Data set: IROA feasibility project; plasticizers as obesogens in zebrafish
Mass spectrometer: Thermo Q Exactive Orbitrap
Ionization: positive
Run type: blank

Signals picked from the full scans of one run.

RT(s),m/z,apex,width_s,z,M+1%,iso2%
705,155.106,1.3e5,4,1,13,-
705,157.122,5.6e4,4,1,12,-
705,221.151,2.0e4,3,-,-,-
705,88.023,1.2e5,8,-,-,-
705,247.130,5.0e4,3,1,16,-
705,109.101,4.8e4,4,-,-,-
705,137.096,1.6e4,3,-,-,-
705,149.096,1.9e4,3,-,-,-
706,279.157,2.4e4,35,-,-,-
707,82.022,1.1e5,4,-,-,-
707,295.190,7.8e4,3,1,19,-
707,217.104,3.0e4,3,-,-,-
707,335.183,1.7e4,3,-,-,-
707,213.148,1.1e5,3,1,15,-
707,732.543,1.8e4,5,-,-,-
707,239.127,1.7e4,4,-,-,-
707,195.137,1.7e4,5,-,-,-
708,249.146,2.4e4,3,-,-,-
708,195.101,2.1e4,6,-,-,-
709,305.171,3.8e4,3,1,20,-
709,265.178,4.3e4,3,-,-,-
709,83.517,3.7e4,1,-,-,-
709,837.256,5.0e4,2,1,48,-
709,73.532,4.7e4,7,-,-,-
709,299.185,4.3e4,2,1,19,-
709,91.505,2.6e4,28,-,-,-
709,309.130,2.3e4,3,-,-,-
709,304.175,1.7e4,2,-,-,-
710,113.059,2.3e4,4,-,-,-
710,327.216,2.3e4,3,-,-,-
710,281.173,2.0e4,3,-,-,-
710,196.109,2.0e4,2,-,-,-
710,89.507,1.1e5,13,-,-,-
710,206.190,2.3e4,3,-,-,-
710,370.244,2.0e4,119,-,-,-
711,82.022,1.1e5,3,-,-,-
711,90.548,4.3e4,33,-,-,-
711,165.091,3.1e4,3,-,-,-
711,172.169,7.0e4,3,-,-,-
712,327.180,2.3e4,2,-,-,-
712,221.152,1.7e4,5,-,-,-
713,209.154,1.1e5,3,1,15,-
713,73.532,4.8e4,3,-,-,-
713,237.111,2.2e4,3,-,-,-
714,176.554,3.9e4,3,-,-,-
714,333.262,1.9e4,3,-,-,-
714,141.000,1.6e4,3,-,-,-
714,88.023,1.1e5,3,-,-,-
714,188.061,7.4e4,3,2,23,-
715,158.027,3.4e4,3,-,-,-
715,265.104,2.3e4,3,-,-,-
715,297.241,1.8e4,2,-,-,-
715,82.022,1.0e5,4,-,-,-
715,309.169,3.6e4,2,1,18,-
715,249.184,1.7e4,2,-,-,-
715,289.177,2.8e4,3,-,-,-
715,89.507,1.0e5,1,-,-,-
715,487.322,4.5e4,5,-,-,-
715,466.346,1.7e4,5,-,-,-
716,186.185,6.0e4,3,-,-,-
716,151.005,1.7e4,5,-,-,-
716,171.138,1.3e5,4,1,10,-
716,465.340,5.5e4,5,-,-,-
716,70.514,2.5e4,15,-,-,-
717,73.532,4.7e4,4,-,-,-
717,265.178,2.8e4,3,-,-,-
717,88.023,1.1e5,3,-,-,-
717,89.507,9.9e4,13,-,-,-
718,82.022,1.1e5,11,-,-,-
718,211.132,1.6e4,4,-,-,-
719,157.122,1.2e5,3,1,9,-
719,83.517,3.6e4,3,-,-,-
719,139.111,9.7e4,3,1,11,-
719,169.159,7.9e4,3,1,11,-
719,102.007,6.4e4,4,-,-,-
719,210.905,1.8e4,12,-,-,-
720,90.528,5.3e4,2,-,-,-
720,212.201,2.6e4,3,-,-,-
720,167.107,2.7e4,3,-,-,-
721,88.023,1.1e5,3,-,-,-
721,102.061,5.7e4,30,-,-,-
721,73.532,4.4e4,3,-,-,-
721,229.179,2.5e4,2,-,-,-
721,90.550,3.2e4,7,-,-,-
721,230.174,2.3e4,3,-,-,-
721,225.148,2.1e4,5,-,-,-
721,216.096,2.1e4,2,-,-,-
721,213.148,2.6e4,5,-,-,-
721,255.158,5.9e4,3,-,-,-
721,293.173,5.7e4,3,1,16,-
721,235.130,4.5e4,3,-,-,-
721,259.189,3.6e4,2,-,-,-
723,367.332,7.3e4,2,1,27,-
723,389.313,5.1e4,2,-,-,-
723,83.517,3.9e4,3,-,-,-
723,191.179,2.1e4,2,-,-,-
724,178.123,1.7e4,5,-,-,-
724,73.532,4.6e4,13,-,-,-
724,172.169,9.6e4,3,1,13,-
725,88.023,1.1e5,6,-,-,-
